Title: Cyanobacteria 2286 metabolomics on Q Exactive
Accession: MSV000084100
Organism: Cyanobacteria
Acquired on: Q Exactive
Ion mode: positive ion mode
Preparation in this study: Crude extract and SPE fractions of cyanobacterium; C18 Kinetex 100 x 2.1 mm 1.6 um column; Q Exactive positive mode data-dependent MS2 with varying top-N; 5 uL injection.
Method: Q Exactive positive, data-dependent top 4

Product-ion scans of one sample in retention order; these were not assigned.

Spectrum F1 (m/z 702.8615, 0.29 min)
226.9521  999; 90.9768  840; 158.9647  503
362.9312  183; 294.9411  104; 91.8644  83
285.0616  62; 367.9738  55; 241.9833  53
84.9634  51; 79.8816  42; 70.0353  41
58.9872  40

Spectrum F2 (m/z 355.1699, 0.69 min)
355.1718  999; 165.0892  314; 293.1343  129
195.0998  128; 325.1593  86; 326.1031  66
295.1512  66; 111.8761  57; 222.7562  51

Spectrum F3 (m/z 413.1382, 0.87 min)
220.0653  999; 238.0758  319; 56.9654  148
367.1362  127; 202.0547  102; 413.1405  97
141.0895  69; 73.0087  56

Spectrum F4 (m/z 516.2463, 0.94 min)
516.2481  999; 351.1688  217; 335.1376  213
186.0893  122; 413.1834  32; 202.0838  28
248.1044  14; 230.0802  11; 186.1794  10
84.1207  9; 161.0796  9; 53.9257  8

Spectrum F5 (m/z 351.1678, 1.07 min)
351.1731  999; 309.1429  637; 208.0943  286
190.0845  267; 186.0891  226; 247.1430  121
291.1334  93; 99.0543  48; 68.0217  43
55.9173  39; 57.0411  37

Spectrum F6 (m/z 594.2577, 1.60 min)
594.2586  999; 351.1325  368; 413.1842  345
248.1050  273; 429.1840  83; 557.8866  61
202.0855  52; 305.1205  43; 414.4698  41

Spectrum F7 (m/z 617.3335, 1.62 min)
121.0651  999; 164.0711  824; 105.0338  689
226.1232  478; 105.0705  221; 146.0607  55
61.9434  53; 93.0705  49; 76.9387  43

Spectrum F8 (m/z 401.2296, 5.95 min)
401.2312  999; 397.3114  71; 157.1456  66
129.8656  62

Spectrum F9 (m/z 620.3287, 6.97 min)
70.0656  999; 168.1025  501; 140.1072  439
223.1459  144; 436.2451  102; 549.4911  71
511.7015  63; 386.6719  59; 343.2907  50
127.9609  48; 217.9357  47

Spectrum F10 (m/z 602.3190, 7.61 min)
70.0655  999; 140.1073  434; 168.1023  399
223.1464  117; 482.0536  79; 251.1396  62

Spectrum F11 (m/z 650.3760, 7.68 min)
70.0656  999; 140.1071  546; 168.1023  446
251.1407  229; 334.1772  216; 352.1896  90
181.0983  66; 308.1639  60; 162.8448  46
270.8804  44; 121.9648  44

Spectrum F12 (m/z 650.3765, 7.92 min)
70.0656  999; 140.1073  570; 168.1023  445
334.1775  311; 251.1396  255; 352.1869  91
223.1445  77; 181.0970  72; 436.2478  46
308.1623  40; 241.1555  29; 71.0500  19
251.1622  18; 321.2594  15; 74.8912  14

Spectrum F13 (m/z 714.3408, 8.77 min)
379.1870  999; 380.1900  958; 241.0824  127
227.0677  48; 358.2083  41; 242.0856  35
116.9933  33; 257.0777  32; 357.2055  31
211.0722  23; 77.9695  21; 62.9825  21
153.9655  17; 57.9211  15

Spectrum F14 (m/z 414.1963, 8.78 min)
253.0757  999; 235.0647  554; 373.1693  419
56.9654  326; 251.0605  268; 269.0716  178
276.0919  165; 239.0608  153; 209.0503  142
271.0875  133; 183.0341  133; 391.1831  119
355.1605  118; 201.0440  117; 223.0656  106
197.0499  98; 227.0602  86; 233.0490  81
85.1197  67; 187.0288  63; 185.0483  54
217.0540  49

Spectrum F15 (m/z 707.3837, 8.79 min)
253.0755  999; 235.0648  660; 373.1697  558
56.9654  194; 251.0598  180; 276.0909  150
269.0704  142; 239.0607  119; 271.0858  117
223.0654  106; 183.0334  98; 197.0485  86
201.0443  82; 209.0482  75; 221.0500  67
355.1614  60; 391.1817  48; 233.0504  47
217.0560  45; 211.0660  42; 171.0333  37
227.0595  34

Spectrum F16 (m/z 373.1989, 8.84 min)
373.2011  999; 253.0758  226; 235.0660  158
56.9656  139; 332.1937  123; 269.0701  53
251.0609  45; 359.8293  43; 198.0026  42
176.7823  38; 58.0146  37; 224.8874  36
224.7528  35; 105.0700  31

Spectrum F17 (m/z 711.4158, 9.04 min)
375.1859  999; 275.0954  266; 56.9654  238
291.0908  218; 261.0821  177; 393.1986  150
357.1766  141; 416.2164  137; 235.0662  123
223.0658  113; 309.1046  110; 293.1083  105
279.0919  90; 253.0773  82; 249.0821  74
237.0801  67; 183.0336  59; 209.0494  53
406.9754  51; 615.8530  46; 371.3388  43
273.0801  42

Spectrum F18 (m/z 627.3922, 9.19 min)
333.1748  999; 315.1638  648; 351.1854  318
356.1907  192; 374.2033  95; 56.9656  59
315.1984  36; 146.9974  35; 458.3752  25
293.7487  25; 293.2543  24; 231.7723  22

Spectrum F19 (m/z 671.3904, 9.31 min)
62.9823  999; 379.1868  792; 337.1762  451
355.1622  70; 336.1866  36; 603.1755  36
127.9570  34; 365.7872  32; 449.6558  32
313.9619  31; 90.9789  31

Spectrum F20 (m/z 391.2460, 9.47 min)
391.2476  999; 327.1882  219; 318.1835  182
147.0423  134; 319.1909  121; 149.0246  102
309.1743  74; 335.9306  55; 99.0349  52
81.0248  52; 70.8812  50

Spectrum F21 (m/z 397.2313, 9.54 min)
397.2336  999; 356.2198  242; 369.2402  147
78.0306  53; 97.1353  39; 128.1312  38

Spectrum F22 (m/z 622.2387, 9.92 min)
475.2464  999; 622.2399  793; 535.2307  509
474.2410  341; 460.2231  244; 500.2189  221
490.2329  217; 491.2396  169; 501.2265  147
446.2470  132; 446.2028  98; 476.2201  94
562.2192  90; 518.2242  85; 486.2041  66
459.2178  62; 489.2264  56; 473.2325  55
447.2504  44; 578.2505  40; 445.1947  40
444.1929  40

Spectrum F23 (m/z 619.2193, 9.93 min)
472.2277  999; 619.2211  701; 532.2123  522
457.2040  356; 471.2193  237; 497.1982  219
443.2254  207; 487.2151  196; 488.2222  192
498.2086  159; 473.1980  83; 515.2098  80
499.2148  62; 429.2085  59; 559.1992  58
483.1848  57; 428.2014  48; 444.2317  34
442.2218  31; 470.2096  30; 575.2341  29
455.1864  27

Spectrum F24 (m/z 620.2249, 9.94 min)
473.2326  999; 620.2227  583; 533.2141  497
472.2228  294; 498.2028  232; 458.2072  217
499.2084  202; 488.2201  159; 444.2314  151
457.2050  102; 489.2294  95; 487.2112  77
474.2054  72; 484.1899  72; 560.2053  67
456.1956  52; 430.2153  44; 441.0930  44
576.5513  42; 137.0475  39; 51.9875  37
87.9198  35

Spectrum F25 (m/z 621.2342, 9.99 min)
474.2429  999; 621.2360  817; 534.2275  634
499.2139  232; 459.2209  223; 473.2365  220
490.2360  217; 489.2305  207; 500.2216  155
445.2029  109; 475.2152  93; 517.2294  89
561.2186  77; 488.2254  72; 445.2516  61
501.2342  56; 444.1945  55; 485.2028  52
431.2273  47; 486.2093  47; 547.9522  37
241.0340  34

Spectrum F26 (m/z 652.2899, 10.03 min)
503.2462  999; 565.2454  726; 537.2498  164
521.2593  142; 488.2262  67; 530.4561  33
493.2621  32; 420.8363  28; 279.2666  28
245.7408  27; 136.0627  26; 68.0610  24
52.9974  20

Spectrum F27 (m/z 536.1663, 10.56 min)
299.0627  999; 167.0560  552; 91.0576  429
283.0314  177; 281.0514  148; 149.0454  148
344.9780  123; 239.0953  96; 225.0435  88
415.0394  88; 73.0472  87; 359.0320  58
114.0737  58; 223.0654  39; 267.0008  36
190.0726  30; 322.0808  28; 503.1116  25
221.0856  23; 93.0374  19; 367.9937  16
227.0249  16
